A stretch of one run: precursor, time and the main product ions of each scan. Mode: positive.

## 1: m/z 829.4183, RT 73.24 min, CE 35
m/z & intensidade \\
483.4055 & 128 \\
501.4777 & 356 \\
502.4956 & 121 \\
567.5244 & 89 \\
569.4877 & 166 \\
585.5165 & 67 \\
613.4629 & 449 \\
614.4545 & 162 \\
631.3859 & 136 \\
632.4086 & 69 \\
649.4976 & 271 \\
650.5064 & 78 \\
689.4234 & 119 \\
690.4888 & 61 \\
717.4308 & 71 \\
749.5974 & 134 \\
750.6744 & 87 \\
775.4692 & 65 \\
793.4747 & 700 \\
794.5572 & 320 \\
811.4950 & 999 \\
812.4706 & 477 \\

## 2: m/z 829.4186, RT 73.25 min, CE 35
m/z & intensidade \\
415.4354 & 40 \\
483.4950 & 99 \\
500.4090 & 62 \\
501.4622 & 356 \\
503.4645 & 55 \\
567.5934 & 74 \\
569.4410 & 151 \\
585.5009 & 99 \\
613.4327 & 421 \\
631.5381 & 171 \\
649.4918 & 200 \\
689.3330 & 104 \\
717.6609 & 63 \\
735.4606 & 36 \\
747.4250 & 55 \\
749.6066 & 89 \\
753.5587 & 48 \\
775.5530 & 92 \\
792.5888 & 88 \\
793.5775 & 624 \\
810.5942 & 133 \\
811.6205 & 999 \\

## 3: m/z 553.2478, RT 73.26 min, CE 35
m/z & intensidade \\
181.0235 & 26 \\
277.1727 & 13 \\
311.0847 & 16 \\
319.1351 & 16 \\
328.3099 & 16 \\
329.2534 & 164 \\
347.0952 & 39 \\
373.4112 & 12 \\
387.1099 & 27 \\
404.3588 & 115 \\
405.2872 & 999 \\
406.2704 & 11 \\
422.2542 & 13 \\
423.1555 & 100 \\
476.7755 & 47 \\
477.3892 & 140 \\
534.2347 & 17 \\
535.2086 & 50 \\

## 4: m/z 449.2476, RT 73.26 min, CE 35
m/z & intensidade \\
168.9170 & 50 \\
191.0389 & 58 \\
211.2377 & 34 \\
235.1809 & 34 \\
238.9703 & 59 \\
249.3155 & 26 \\
257.0640 & 284 \\
287.2600 & 41 \\
297.2414 & 40 \\
303.3317 & 26 \\
322.7692 & 22 \\
325.3540 & 46 \\
326.1744 & 37 \\
327.1874 & 47 \\
359.2722 & 999 \\
383.8954 & 20 \\
389.3206 & 21 \\
391.3525 & 24 \\
403.3705 & 40 \\
421.6938 & 25 \\
431.3792 & 181 \\
440.7618 & 45 \\

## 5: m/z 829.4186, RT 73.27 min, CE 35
m/z & intensidade \\
483.4854 & 116 \\
500.4274 & 65 \\
501.4651 & 340 \\
502.4998 & 129 \\
567.5621 & 66 \\
569.5663 & 98 \\
570.5615 & 61 \\
585.4158 & 63 \\
613.4794 & 377 \\
614.5021 & 138 \\
631.4695 & 115 \\
649.4247 & 223 \\
650.5447 & 69 \\
689.3236 & 80 \\
690.4981 & 58 \\
717.4730 & 96 \\
749.5554 & 119 \\
775.5374 & 87 \\
793.4931 & 652 \\
794.4874 & 235 \\
811.5125 & 999 \\
812.5672 & 432 \\

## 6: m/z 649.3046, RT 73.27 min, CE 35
m/z & intensidade \\
209.1234 & 84 \\
211.0635 & 158 \\
221.0125 & 58 \\
223.1175 & 57 \\
271.1727 & 63 \\
311.2097 & 538 \\
315.1194 & 465 \\
323.0064 & 88 \\
327.2181 & 47 \\
337.2265 & 66 \\
339.3243 & 61 \\
349.2161 & 63 \\
371.2072 & 400 \\
397.4090 & 262 \\
399.3782 & 101 \\
415.3057 & 298 \\
433.3224 & 62 \\
500.7032 & 209 \\
501.3853 & 945 \\
519.2873 & 999 \\
573.3773 & 199 \\
631.3874 & 131 \\

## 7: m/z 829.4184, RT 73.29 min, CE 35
m/z & intensidade \\
415.3794 & 50 \\
483.3845 & 108 \\
500.4873 & 65 \\
501.4825 & 349 \\
502.4331 & 123 \\
567.4561 & 70 \\
569.4899 & 128 \\
585.5346 & 64 \\
613.4418 & 344 \\
614.4661 & 139 \\
631.4401 & 158 \\
649.4243 & 199 \\
650.4871 & 54 \\
689.4133 & 89 \\
717.3920 & 95 \\
749.5400 & 109 \\
750.5830 & 50 \\
775.5383 & 67 \\
793.4663 & 631 \\
794.4813 & 249 \\
811.5357 & 999 \\
812.5450 & 429 \\

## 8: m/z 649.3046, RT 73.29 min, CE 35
m/z & intensidade \\
211.1153 & 175 \\
221.0995 & 46 \\
311.1373 & 559 \\
315.1443 & 329 \\
327.2191 & 94 \\
329.3293 & 47 \\
339.2675 & 61 \\
349.1505 & 54 \\
371.3657 & 351 \\
373.2908 & 45 \\
377.1979 & 49 \\
397.2397 & 254 \\
399.3758 & 109 \\
415.3022 & 319 \\
455.2859 & 41 \\
500.8008 & 142 \\
501.4064 & 762 \\
518.6105 & 173 \\
519.3903 & 999 \\
573.4526 & 201 \\
630.8561 & 65 \\
631.5097 & 61 \\

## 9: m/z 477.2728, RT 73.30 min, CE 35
m/z & intensidade \\
335.2842 & 999 \\
336.3053 & 19 \\
435.7458 & 19 \\
459.3828 & 69 \\
467.9790 & 16 \\

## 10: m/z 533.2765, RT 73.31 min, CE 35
m/z & intensidade \\
305.2330 & 16 \\
323.2681 & 84 \\
335.2089 & 46 \\
341.1483 & 129 \\
353.2625 & 999 \\
363.1208 & 19 \\
367.3338 & 17 \\
371.2935 & 13 \\
381.3109 & 16 \\
385.3077 & 85 \\
389.3083 & 11 \\
403.3759 & 247 \\
407.4009 & 39 \\
409.2294 & 26 \\
468.1266 & 12 \\
469.3690 & 28 \\
473.4119 & 18 \\
475.1217 & 13 \\
501.3928 & 95 \\
515.3072 & 302 \\

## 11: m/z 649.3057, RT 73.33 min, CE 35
m/z & intensidade \\
211.0291 & 174 \\
219.1555 & 79 \\
221.0461 & 57 \\
223.0724 & 100 \\
271.1370 & 76 \\
277.1466 & 49 \\
311.2291 & 601 \\
315.1597 & 420 \\
323.2491 & 89 \\
327.0857 & 89 \\
339.3423 & 58 \\
371.3152 & 416 \\
397.4092 & 263 \\
399.3654 & 86 \\
415.2827 & 384 \\
473.3276 & 54 \\
500.2999 & 114 \\
501.2924 & 912 \\
518.8210 & 438 \\
519.4368 & 999 \\
573.3381 & 232 \\
631.3832 & 161 \\

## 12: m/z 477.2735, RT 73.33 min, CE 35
m/z & intensidade \\
271.1859 & 13 \\
273.0997 & 11 \\
311.0048 & 11 \\
335.3812 & 999 \\
459.4137 & 60 \\

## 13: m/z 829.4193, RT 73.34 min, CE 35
m/z & intensidade \\
483.4613 & 64 \\
484.5609 & 66 \\
500.9048 & 53 \\
501.5698 & 137 \\
502.4846 & 222 \\
503.4491 & 68 \\
568.5175 & 63 \\
570.4465 & 99 \\
613.2363 & 78 \\
614.4360 & 344 \\
615.5906 & 67 \\
632.6390 & 109 \\
650.3516 & 203 \\
690.5626 & 62 \\
718.4201 & 56 \\
750.5657 & 122 \\
754.5042 & 52 \\
776.5696 & 68 \\
794.4476 & 639 \\
795.5388 & 221 \\
812.4960 & 999 \\
813.5220 & 324 \\

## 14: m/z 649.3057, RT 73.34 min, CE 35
m/z & intensidade \\
211.1041 & 137 \\
311.2061 & 597 \\
312.2355 & 204 \\
315.0440 & 411 \\
316.0561 & 137 \\
329.0472 & 95 \\
371.2742 & 392 \\
372.3347 & 339 \\
397.3209 & 295 \\
398.3132 & 273 \\
415.3768 & 433 \\
416.3698 & 237 \\
433.2841 & 114 \\
474.2000 & 116 \\
500.6683 & 136 \\
501.2947 & 748 \\
502.2482 & 924 \\
519.2831 & 999 \\
520.3323 & 868 \\
573.4458 & 157 \\
574.4207 & 196 \\
631.2913 & 131 \\

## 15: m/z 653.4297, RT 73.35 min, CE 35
m/z & intensidade \\
271.2053 & 23 \\
273.2200 & 15 \\
427.4138 & 52 \\
521.1410 & 18 \\
603.3917 & 250 \\
621.3620 & 70 \\
635.3462 & 999 \\

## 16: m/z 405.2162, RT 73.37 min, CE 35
m/z & intensidade \\
131.0459 & 23 \\
166.9155 & 53 \\
191.1187 & 33 \\
195.1321 & 30 \\
197.0850 & 31 \\
209.1335 & 20 \\
212.2382 & 23 \\
213.0435 & 327 \\
231.1192 & 22 \\
233.0324 & 31 \\
235.1494 & 107 \\
257.2169 & 26 \\
275.1979 & 234 \\
277.1511 & 29 \\
293.2957 & 26 \\
341.2423 & 67 \\
343.2416 & 54 \\
359.2331 & 155 \\
361.3670 & 19 \\
369.2560 & 224 \\
377.2426 & 243 \\
387.2368 & 999 \\

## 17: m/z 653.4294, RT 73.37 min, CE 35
m/z & intensidade \\
272.2425 & 21 \\
273.0946 & 12 \\
426.7551 & 22 \\
427.4272 & 59 \\
521.3118 & 22 \\
523.5208 & 12 \\
603.4308 & 290 \\
617.4706 & 10 \\
621.2574 & 71 \\
634.9467 & 225 \\
635.5894 & 999 \\

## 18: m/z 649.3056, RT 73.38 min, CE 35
m/z & intensidade \\
211.0705 & 114 \\
212.1357 & 87 \\
311.0824 & 495 \\
312.2326 & 185 \\
315.1334 & 421 \\
316.1411 & 120 \\
339.1994 & 76 \\
369.3717 & 82 \\
371.2840 & 321 \\
372.3162 & 180 \\
397.2953 & 215 \\
398.3158 & 159 \\
399.4185 & 83 \\
415.3392 & 299 \\
416.3311 & 160 \\
501.2350 & 659 \\
502.3530 & 504 \\
519.2109 & 999 \\
520.2292 & 663 \\
573.3228 & 183 \\
574.3835 & 120 \\
631.3379 & 75 \\

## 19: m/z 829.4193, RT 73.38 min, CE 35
m/z & intensidade \\
483.5468 & 56 \\
484.4322 & 82 \\
501.5089 & 171 \\
502.4794 & 230 \\
503.4897 & 82 \\
570.5723 & 73 \\
586.4936 & 65 \\
613.3942 & 92 \\
614.4493 & 271 \\
615.4239 & 82 \\
632.5143 & 148 \\
649.7219 & 66 \\
650.4831 & 159 \\
690.4371 & 76 \\
718.4623 & 70 \\
750.6777 & 83 \\
754.6319 & 56 \\
776.5222 & 55 \\
794.4509 & 648 \\
795.4583 & 213 \\
812.4797 & 999 \\
813.5370 & 376 \\

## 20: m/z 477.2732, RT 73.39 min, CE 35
m/z & intensidade \\
272.2288 & 12 \\
310.9540 & 13 \\
335.3777 & 999 \\
412.7589 & 10 \\
459.1906 & 87 \\

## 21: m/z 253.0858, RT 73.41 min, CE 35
m/z & intensidade \\
102.9756 & 24 \\
128.9579 & 105 \\
150.9313 & 999 \\
151.9779 & 26 \\
165.1370 & 12 \\
167.0355 & 20 \\
169.0749 & 23 \\
179.1034 & 26 \\
183.0749 & 10 \\
185.1030 & 44 \\
197.0690 & 71 \\
225.1901 & 94 \\
238.1124 & 183 \\
239.1365 & 17 \\

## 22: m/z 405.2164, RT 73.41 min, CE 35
m/z & intensidade \\
130.9705 & 27 \\
167.0474 & 44 \\
191.1015 & 27 \\
195.1375 & 22 \\
209.0345 & 21 \\
212.0076 & 18 \\
213.0547 & 318 \\
231.2031 & 27 \\
233.1284 & 22 \\
235.1744 & 95 \\
247.2340 & 23 \\
257.1975 & 29 \\
275.1802 & 238 \\
277.1880 & 28 \\
293.2305 & 29 \\
341.3679 & 69 \\
343.3170 & 54 \\
359.2489 & 154 \\
361.3236 & 36 \\
369.2935 & 228 \\
377.3814 & 211 \\
387.2393 & 999 \\

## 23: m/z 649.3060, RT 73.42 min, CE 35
m/z & intensidade \\
211.0937 & 121 \\
221.1455 & 70 \\
277.2583 & 83 \\
311.1833 & 550 \\
312.1855 & 165 \\
315.0759 & 394 \\
316.1437 & 108 \\
327.2103 & 85 \\
371.2209 & 421 \\
372.2909 & 166 \\
397.3704 & 145 \\
398.3914 & 154 \\
399.2136 & 83 \\
415.2487 & 170 \\
416.2938 & 151 \\
501.2044 & 783 \\
502.2277 & 508 \\
519.2369 & 999 \\
520.2256 & 632 \\
573.2801 & 109 \\
574.3686 & 148 \\
631.5300 & 130 \\

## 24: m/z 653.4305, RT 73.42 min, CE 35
m/z & intensidade \\
271.0884 & 25 \\
272.2704 & 10 \\
273.2216 & 12 \\
427.4202 & 57 \\
441.3167 & 10 \\
520.2144 & 14 \\
521.1751 & 14 \\
603.4406 & 205 \\
621.2229 & 36 \\
635.4046 & 999 \\

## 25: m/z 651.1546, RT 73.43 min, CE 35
m/z & intensidade \\
271.1408 & 999 \\
311.2103 & 141 \\
312.2334 & 70 \\
313.2112 & 54 \\
315.1522 & 66 \\
316.2269 & 41 \\
371.3745 & 78 \\
372.3207 & 110 \\
398.3235 & 63 \\
400.3713 & 37 \\
415.3567 & 73 \\
416.3472 & 68 \\
433.2537 & 43 \\
501.2369 & 97 \\
502.3380 & 377 \\
503.3207 & 70 \\
519.1574 & 643 \\
520.2806 & 432 \\
521.3035 & 75 \\
565.1951 & 48 \\
574.3802 & 50 \\
633.3477 & 39 \\

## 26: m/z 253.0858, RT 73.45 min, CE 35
m/z & intensidade \\
102.9514 & 18 \\
129.0008 & 81 \\
150.9175 & 999 \\
152.0850 & 12 \\
154.0511 & 14 \\
167.1181 & 32 \\
169.1197 & 18 \\
179.1471 & 14 \\
182.1153 & 20 \\
184.9847 & 24 \\
197.0532 & 61 \\
225.1013 & 80 \\
235.2388 & 18 \\
238.1252 & 177 \\
239.1604 & 23 \\

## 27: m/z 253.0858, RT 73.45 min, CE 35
m/z & intensidade \\
129.0975 & 104 \\
151.1038 & 999 \\
225.2682 & 102 \\
238.2910 & 174 \\

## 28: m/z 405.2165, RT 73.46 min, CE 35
m/z & intensidade \\
130.9987 & 33 \\
167.1267 & 50 \\
191.1801 & 29 \\
194.9157 & 26 \\
209.1318 & 34 \\
213.1377 & 291 \\
231.2532 & 26 \\
235.1776 & 98 \\
257.1729 & 56 \\
275.2288 & 240 \\
293.2602 & 48 \\
341.3256 & 102 \\
342.6694 & 26 \\
343.3146 & 62 \\
345.2960 & 37 \\
355.2109 & 44 \\
359.3201 & 172 \\
369.3567 & 260 \\
373.7193 & 25 \\
376.8077 & 49 \\
377.4107 & 229 \\
387.3025 & 999 \\

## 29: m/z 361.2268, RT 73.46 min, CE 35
m/z & intensidade \\
149.0463 & 11 \\
175.1135 & 11 \\
188.9558 & 15 \\
191.1259 & 24 \\
195.0250 & 56 \\
207.1253 & 135 \\
231.0445 & 13 \\
261.2913 & 10 \\
263.1998 & 22 \\
273.2619 & 79 \\
277.2971 & 25 \\
281.3311 & 12 \\
283.2632 & 29 \\
289.2132 & 15 \\
297.2230 & 13 \\
301.2631 & 405 \\
315.3638 & 15 \\
325.2884 & 59 \\
343.2215 & 999 \\
344.1289 & 10 \\

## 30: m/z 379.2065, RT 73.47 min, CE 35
m/z & intensidade \\
118.9485 & 129 \\
136.9579 & 999 \\
147.0463 & 12 \\
148.0776 & 12 \\
243.1780 & 262 \\
245.0292 & 14 \\
277.2198 & 38 \\
291.2476 & 12 \\
295.1944 & 40 \\
309.3043 & 35 \\
333.1904 & 16 \\
343.3608 & 14 \\
361.3655 & 277 \\
370.3651 & 39 \\

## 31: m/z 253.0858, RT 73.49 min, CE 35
m/z & intensidade \\
103.0140 & 19 \\
122.9076 & 17 \\
129.0173 & 105 \\
150.9191 & 999 \\
152.0303 & 28 \\
154.9976 & 11 \\
166.0614 & 12 \\
167.0560 & 32 \\
169.0280 & 19 \\
179.0051 & 28 \\
185.0170 & 32 \\
190.0041 & 15 \\
197.0503 & 45 \\
206.9834 & 12 \\
210.9715 & 13 \\
225.1013 & 115 \\
235.2290 & 16 \\
238.0192 & 183 \\
239.1390 & 29 \\

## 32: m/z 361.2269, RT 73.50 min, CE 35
m/z & intensidade \\
149.0597 & 15 \\
173.0977 & 12 \\
191.0531 & 36 \\
195.1240 & 58 \\
207.0477 & 138 \\
231.0683 & 12 \\
259.2036 & 11 \\
263.2139 & 20 \\
273.2966 & 92 \\
277.2568 & 24 \\
281.2838 & 19 \\
283.3047 & 27 \\
289.2854 & 16 \\
297.3063 & 19 \\
301.2169 & 454 \\
315.3119 & 30 \\
319.1950 & 21 \\
325.2275 & 75 \\
343.2066 & 999 \\

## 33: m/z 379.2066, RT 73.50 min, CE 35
m/z & intensidade \\
118.9155 & 136 \\
136.9475 & 999 \\
147.0081 & 11 \\
226.9850 & 13 \\
231.2189 & 11 \\
243.1876 & 215 \\
249.1388 & 15 \\
273.2966 & 11 \\
277.2596 & 15 \\
295.1335 & 27 \\
307.3421 & 21 \\
309.1735 & 50 \\
319.1033 & 16 \\
333.2205 & 33 \\
335.0358 & 15 \\
343.1314 & 13 \\
347.1200 & 17 \\
351.2639 & 27 \\
360.3994 & 42 \\
361.4085 & 290 \\
362.3168 & 11 \\

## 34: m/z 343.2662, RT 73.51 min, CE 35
m/z & intensidade \\
173.0534 & 10 \\
191.1081 & 18 \\
231.0497 & 31 \\
247.1844 & 11 \\
297.1366 & 37 \\
299.2897 & 11 \\
307.3799 & 39 \\
315.2505 & 19 \\
325.3097 & 999 \\

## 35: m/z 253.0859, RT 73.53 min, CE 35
m/z & intensidade \\
129.0191 & 100 \\
151.0280 & 999 \\
152.0763 & 47 \\
197.2165 & 47 \\
225.1703 & 100 \\
238.1460 & 178 \\

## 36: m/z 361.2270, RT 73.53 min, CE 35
m/z & intensidade \\
149.0497 & 15 \\
175.0912 & 10 \\
191.0805 & 19 \\
195.1418 & 51 \\
207.1334 & 115 \\
231.2625 & 11 \\
259.1987 & 17 \\
263.1308 & 19 \\
273.2119 & 98 \\
277.3098 & 22 \\
283.2263 & 22 \\
289.2970 & 16 \\
297.2698 & 14 \\
301.2099 & 465 \\
315.2271 & 22 \\
325.3218 & 63 \\
343.2607 & 999 \\

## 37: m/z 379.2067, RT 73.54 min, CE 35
m/z & intensidade \\
118.9078 & 136 \\
136.8929 & 999 \\
239.1931 & 13 \\
243.2412 & 220 \\
245.0848 & 24 \\
277.2519 & 40 \\
295.0602 & 12 \\
309.2492 & 29 \\
319.2468 & 10 \\
321.1323 & 15 \\
333.2687 & 39 \\
351.1479 & 47 \\
360.1299 & 38 \\
361.2841 & 329 \\

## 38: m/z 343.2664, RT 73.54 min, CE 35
m/z & intensidade \\
173.1279 & 14 \\
185.0506 & 11 \\
189.1319 & 10 \\
231.0970 & 34 \\
301.2089 & 12 \\
307.2834 & 43 \\
315.3872 & 18 \\
325.2811 & 999 \\

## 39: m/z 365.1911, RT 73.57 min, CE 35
m/z & intensidade \\
122.9734 & 999 \\
177.0435 & 14 \\
185.0025 & 23 \\
203.1583 & 57 \\
235.2529 & 12 \\
237.0952 & 25 \\
243.1753 & 330 \\
275.2359 & 194 \\
307.1959 & 12 \\
319.1956 & 27 \\
320.8620 & 13 \\
337.1085 & 23 \\
346.6731 & 83 \\
347.3256 & 114 \\
355.7212 & 30 \\

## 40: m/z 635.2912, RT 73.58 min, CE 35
m/z & intensidade \\
205.0283 & 67 \\
259.1373 & 28 \\
270.9793 & 38 \\
295.0920 & 34 \\
297.1868 & 480 \\
301.3731 & 47 \\
309.1988 & 60 \\
315.3214 & 26 \\
324.3686 & 41 \\
335.1492 & 22 \\
351.2333 & 37 \\
357.2253 & 199 \\
363.1528 & 22 \\
383.3698 & 555 \\
385.3646 & 114 \\
401.2585 & 92 \\
431.2318 & 71 \\
487.2422 & 999 \\
505.2902 & 26 \\
559.3465 & 146 \\
616.5651 & 33 \\
617.4835 & 142 \\

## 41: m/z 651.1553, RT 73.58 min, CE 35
m/z & intensidade \\
211.1156 & 17 \\
271.0685 & 999 \\
311.1497 & 20 \\
313.1701 & 28 \\
316.0730 & 27 \\
349.2031 & 16 \\
373.3007 & 27 \\
398.3610 & 28 \\
401.2581 & 23 \\
403.2782 & 20 \\
416.3765 & 36 \\
433.2307 & 32 \\
475.3535 & 22 \\
501.2897 & 46 \\
502.3642 & 52 \\
503.3250 & 56 \\
519.1729 & 556 \\
520.2944 & 86 \\
565.1834 & 58 \\
607.2413 & 17 \\
632.2432 & 36 \\
633.4575 & 37 \\

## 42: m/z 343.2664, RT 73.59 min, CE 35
m/z & intensidade \\
219.0827 & 14 \\
231.1390 & 24 \\
255.2264 & 10 \\
297.3105 & 36 \\
299.1267 & 14 \\
307.3206 & 37 \\
314.3513 & 14 \\
315.3288 & 21 \\
325.2094 & 999 \\

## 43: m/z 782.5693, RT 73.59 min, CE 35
m/z & intensidade \\
266.9868 & 158 \\
407.3649 & 142 \\
425.1387 & 220 \\
466.4161 & 142 \\
483.3959 & 376 \\
563.4625 & 188 \\
597.4644 & 237 \\
626.3671 & 173 \\
629.1097 & 142 \\
651.6440 & 189 \\
653.2848 & 158 \\
662.5770 & 204 \\
679.2953 & 188 \\
706.2951 & 312 \\
708.6248 & 453 \\
721.7388 & 192 \\
739.6694 & 210 \\
750.4130 & 267 \\
752.6940 & 142 \\
764.5411 & 999 \\
769.5499 & 189 \\
773.2581 & 344 \\

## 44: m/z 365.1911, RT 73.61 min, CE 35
m/z & intensidade \\
121.9464 & 44 \\
122.8734 & 999 \\
185.0678 & 15 \\
203.1254 & 21 \\
243.2179 & 372 \\
275.1590 & 223 \\
277.1666 & 31 \\
319.3691 & 17 \\
337.3056 & 12 \\
347.3566 & 98 \\

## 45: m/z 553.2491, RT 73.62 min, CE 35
m/z & intensidade \\
181.1015 & 17 \\
277.1868 & 13 \\
311.0572 & 18 \\
329.2285 & 48 \\
347.2043 & 17 \\
373.3427 & 20 \\
375.2296 & 53 \\
405.1845 & 999 \\
423.2703 & 91 \\
477.3307 & 102 \\
507.4372 & 12 \\
535.2882 & 53 \\

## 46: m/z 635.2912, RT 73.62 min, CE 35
m/z & intensidade \\
193.0356 & 45 \\
205.0284 & 71 \\
261.1931 & 37 \\
271.1946 & 31 \\
296.3393 & 59 \\
297.1901 & 502 \\
309.1704 & 89 \\
315.1796 & 35 \\
337.0253 & 47 \\
350.1533 & 58 \\
351.1539 & 84 \\
357.3317 & 256 \\
383.3565 & 765 \\
385.2396 & 156 \\
401.2751 & 125 \\
419.3477 & 49 \\
431.3819 & 54 \\
486.6520 & 174 \\
487.3604 & 999 \\
505.1934 & 51 \\
559.3591 & 73 \\
617.1733 & 35 \\

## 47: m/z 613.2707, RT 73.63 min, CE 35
m/z & intensidade \\
259.1639 & 12 \\
273.2127 & 31 \\
307.1664 & 11 \\
403.2057 & 12 \\
406.2868 & 10 \\
415.3754 & 18 \\
433.2767 & 20 \\
451.2712 & 42 \\
465.4297 & 10 \\
519.4011 & 17 \\
537.2723 & 166 \\
539.0416 & 10 \\
543.3746 & 55 \\
583.3229 & 105 \\
585.5426 & 23 \\
595.3102 & 999 \\

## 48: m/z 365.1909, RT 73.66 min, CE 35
m/z & intensidade \\
121.9550 & 43 \\
122.8865 & 999 \\
176.9200 & 12 \\
243.1829 & 351 \\
275.1181 & 215 \\
277.2295 & 17 \\
319.1982 & 11 \\
337.3048 & 14 \\
347.2542 & 78 \\

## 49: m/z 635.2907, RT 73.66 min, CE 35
m/z & intensidade \\
193.1454 & 34 \\
205.2168 & 66 \\
261.2334 & 52 \\
271.1290 & 29 \\
297.1588 & 558 \\
309.2350 & 97 \\
335.2545 & 29 \\
350.2430 & 48 \\
351.1180 & 58 \\
357.3777 & 278 \\
383.3386 & 754 \\
385.3375 & 93 \\
401.3046 & 126 \\
405.3220 & 47 \\
418.2697 & 45 \\
431.4045 & 46 \\
441.3463 & 34 \\
487.3737 & 999 \\
505.1402 & 88 \\
559.3086 & 134 \\
616.7321 & 35 \\
617.5327 & 61 \\

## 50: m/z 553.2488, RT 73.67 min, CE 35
m/z & intensidade \\
181.0281 & 15 \\
277.1896 & 12 \\
311.1873 & 17 \\
329.2825 & 19 \\
373.4066 & 19 \\
375.2787 & 48 \\
405.1870 & 999 \\
405.9630 & 11 \\
406.6701 & 13 \\
423.2250 & 109 \\
477.3592 & 86 \\
507.2867 & 13 \\
535.3499 & 60 \\
543.7136 & 13 \\

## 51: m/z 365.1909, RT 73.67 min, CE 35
m/z & intensidade \\
122.9266 & 999 \\
123.9524 & 118 \\
176.9843 & 18 \\
243.1780 & 170 \\
244.2415 & 185 \\
275.1696 & 136 \\
276.1837 & 145 \\
278.2777 & 12 \\
320.2359 & 14 \\
347.0832 & 51 \\
348.2052 & 93 \\

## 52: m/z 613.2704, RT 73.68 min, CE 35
m/z & intensidade \\
259.1291 & 15 \\
271.1840 & 17 \\
273.1476 & 21 \\
277.2651 & 17 \\
289.2928 & 18 \\
403.2285 & 21 \\
433.4430 & 26 \\
451.3708 & 60 \\
489.3668 & 15 \\
519.4871 & 36 \\
537.3232 & 174 \\
543.2299 & 63 \\
567.4610 & 10 \\
577.4308 & 18 \\
583.3803 & 145 \\
585.4199 & 14 \\
595.3284 & 999 \\
596.0467 & 13 \\

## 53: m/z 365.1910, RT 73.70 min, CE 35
m/z & intensidade \\
122.8809 & 999 \\
123.9441 & 109 \\
243.0862 & 201 \\
244.1405 & 174 \\
275.1377 & 147 \\
276.1306 & 98 \\
277.2972 & 18 \\
347.0430 & 74 \\
348.1842 & 56 \\

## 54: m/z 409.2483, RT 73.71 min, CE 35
m/z & intensidade \\
257.0730 & 14 \\
269.0922 & 11 \\
279.3197 & 19 \\
289.3325 & 12 \\
297.1440 & 12 \\
309.2049 & 14 \\
321.3053 & 999 \\
326.8038 & 13 \\
333.3595 & 251 \\
335.1493 & 48 \\
347.3607 & 191 \\
348.3247 & 20 \\
349.2407 & 28 \\
359.4141 & 22 \\
363.3328 & 41 \\
365.3334 & 197 \\
367.8115 & 59 \\
373.1853 & 47 \\
377.2639 & 129 \\
380.3572 & 11 \\
391.3165 & 916 \\

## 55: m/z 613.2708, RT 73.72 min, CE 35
m/z & intensidade \\
304.9807 & 12 \\
403.3841 & 29 \\
433.4528 & 11 \\
451.1486 & 38 \\
509.1874 & 10 \\
519.4729 & 13 \\
537.3636 & 174 \\
543.2437 & 52 \\
569.3781 & 10 \\
583.4501 & 117 \\
585.3798 & 32 \\
595.3045 & 999 \\

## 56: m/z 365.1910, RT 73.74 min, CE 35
m/z & intensidade \\
122.8726 & 999 \\
123.9761 & 130 \\
243.1321 & 221 \\
244.2325 & 161 \\
275.1562 & 132 \\
276.2262 & 121 \\
277.1749 & 13 \\
278.2014 & 12 \\
320.2868 & 13 \\
337.1100 & 12 \\
347.0877 & 92 \\
348.2677 & 67 \\

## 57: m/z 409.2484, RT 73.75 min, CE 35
m/z & intensidade \\
289.1976 & 27 \\
291.1581 & 16 \\
308.0289 & 13 \\
321.1895 & 999 \\
333.2834 & 180 \\
347.2505 & 151 \\
359.3973 & 11 \\
363.4124 & 37 \\
365.3862 & 103 \\
373.2654 & 52 \\
377.3523 & 138 \\
391.3070 & 861 \\
399.8424 & 10 \\

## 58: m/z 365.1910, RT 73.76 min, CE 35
m/z & intensidade \\
122.9174 & 999 \\
123.9014 & 296 \\
124.8854 & 685 \\
159.1579 & 16 \\
243.1085 & 302 \\
244.1741 & 290 \\
245.1856 & 89 \\
275.1765 & 43 \\
276.1851 & 208 \\
277.1231 & 225 \\
278.2609 & 36 \\
279.2322 & 41 \\
307.2261 & 12 \\
321.1449 & 17 \\
322.3616 & 14 \\
331.2615 & 13 \\
335.3240 & 22 \\
338.3643 & 33 \\
339.3431 & 18 \\
348.1159 & 94 \\
349.2887 & 171 \\

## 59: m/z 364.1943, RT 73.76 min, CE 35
m/z & intensidade \\
121.9738 & 999 \\
155.0332 & 27 \\
170.9991 & 86 \\
201.1096 & 34 \\
209.0950 & 32 \\
222.0450 & 38 \\
237.1955 & 32 \\
239.1729 & 86 \\
243.1969 & 367 \\
260.3064 & 48 \\
275.1962 & 362 \\
277.1781 & 91 \\
290.3123 & 36 \\
300.8314 & 67 \\
303.3108 & 57 \\
304.9404 & 27 \\
316.2311 & 29 \\
318.0999 & 70 \\
342.0258 & 41 \\
345.2865 & 98 \\
346.3427 & 214 \\
355.3929 & 29 \\

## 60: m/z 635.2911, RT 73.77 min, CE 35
m/z & intensidade \\
204.9682 & 64 \\
297.0939 & 809 \\
298.1677 & 161 \\
309.0488 & 82 \\
310.1951 & 107 \\
350.2184 & 52 \\
351.1138 & 73 \\
357.2321 & 234 \\
358.1934 & 225 \\
359.2667 & 55 \\
383.4583 & 521 \\
384.2922 & 578 \\
385.2427 & 105 \\
386.3882 & 117 \\
401.2746 & 123 \\
402.2458 & 57 \\
420.2035 & 65 \\
487.2057 & 999 \\
488.3395 & 930 \\
559.4442 & 85 \\
560.4491 & 131 \\
618.5131 & 161 \\

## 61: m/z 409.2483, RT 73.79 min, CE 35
m/z & intensidade \\
289.3362 & 23 \\
291.2590 & 17 \\
315.2366 & 11 \\
321.1828 & 999 \\
331.3352 & 13 \\
333.3713 & 159 \\
347.3468 & 135 \\
349.1967 & 27 \\
363.3816 & 15 \\
365.1575 & 128 \\
373.2172 & 41 \\
377.3111 & 112 \\
391.4235 & 908 \\

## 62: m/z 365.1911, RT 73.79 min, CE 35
m/z & intensidade \\
122.9056 & 999 \\
123.9218 & 375 \\
124.9658 & 669 \\
151.0841 & 10 \\
177.0211 & 15 \\
219.2160 & 10 \\
243.1076 & 281 \\
244.1454 & 299 \\
245.2098 & 89 \\
276.1718 & 182 \\
277.1638 & 251 \\
279.3229 & 32 \\
309.3298 & 12 \\
320.6726 & 16 \\
321.2844 & 18 \\
334.9691 & 10 \\
338.2606 & 21 \\
339.2117 & 29 \\
348.1719 & 108 \\
349.1784 & 160 \\

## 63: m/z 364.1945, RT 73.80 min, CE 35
m/z & intensidade \\
121.9564 & 999 \\
153.0657 & 74 \\
155.0744 & 26 \\
176.1364 & 33 \\
219.0190 & 49 \\
233.8788 & 29 \\
236.7726 & 28 \\
243.0769 & 456 \\
253.2173 & 31 \\
262.3100 & 33 \\
270.0820 & 28 \\
275.2644 & 335 \\
279.3432 & 26 \\
280.3482 & 39 \\
304.1420 & 39 \\
318.3049 & 41 \\
336.3395 & 49 \\
345.3533 & 95 \\
346.2815 & 194 \\
347.2952 & 47 \\
354.0151 & 31 \\
355.2779 & 62 \\

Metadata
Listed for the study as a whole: Petroselinum crispum, blank sample
MS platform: LTQ-FT (Thermo Fisher Scientific)
Sample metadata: tissue: root; treatment: cultivation shelf grown, 15N labeled; cultivar: Paramount; organism: Petroselinum crispum
Title: LC-MS analysis of parsley
Accession: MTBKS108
